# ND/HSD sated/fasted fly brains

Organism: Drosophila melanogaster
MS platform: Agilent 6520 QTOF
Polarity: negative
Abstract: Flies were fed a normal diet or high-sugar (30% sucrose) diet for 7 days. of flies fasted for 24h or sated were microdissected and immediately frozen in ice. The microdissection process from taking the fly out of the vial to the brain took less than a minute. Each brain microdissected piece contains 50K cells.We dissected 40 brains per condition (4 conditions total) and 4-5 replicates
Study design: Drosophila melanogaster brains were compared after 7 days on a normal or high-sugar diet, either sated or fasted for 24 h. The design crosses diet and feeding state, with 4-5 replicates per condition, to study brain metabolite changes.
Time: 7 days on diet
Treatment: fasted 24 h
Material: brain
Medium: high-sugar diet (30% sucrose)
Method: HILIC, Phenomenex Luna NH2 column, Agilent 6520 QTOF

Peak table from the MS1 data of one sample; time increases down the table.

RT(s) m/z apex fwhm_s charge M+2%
953 305.940 6.6e2 17 - -
954 317.943 9.2e2 15 - -
954 239.966 7.0e2 11 - -
955 397.988 1.7e3 13 1 -
955 174.953 1.5e3 6 - -
955 562.035 1.3e3 14 - -
956 331.054 2.0e3 10 - -
956 315.080 1.8e3 6 - -
956 223.993 1.2e3 16 - -
956 353.037 6.8e2 12 - -
957 847.107 7.6e2 11 - -
960 287.910 7.5e2 5 - -
962 186.002 7.4e2 8 - -
963 270.878 1.2e3 13 - -
964 254.875 6.5e2 12 - -
967 150.938 1.0e3 30 - -
967 156.987 9.5e2 53 - -
967 396.864 7.0e2 39 - -
968 140.937 9.7e2 60 - -
969 115.076 7.8e2 28 - -
970 283.262 1.1e3 20 - -
971 156.944 1.5e3 23 - -
971 190.900 8.2e2 10 - -
971 364.891 7.6e2 25 - -
971 176.043 7.3e2 13 - -
972 114.926 1.8e3 140 - -
972 174.953 1.7e3 11 - -
972 214.913 1.0e3 11 - -
972 212.911 9.7e2 21 - -
972 247.041 9.0e2 18 - -
972 134.935 8.0e2 32 - -
972 249.023 6.4e2 32 - -
973 352.858 8.6e2 21 - -
973 293.889 7.6e2 22 - -
974 236.859 1.3e3 18 - -
974 194.936 1.1e3 24 - -
974 134.971 6.7e2 36 - -
974 143.105 6.5e2 11 - -
975 364.887 9.7e2 25 - -
976 270.926 7.7e2 21 - -
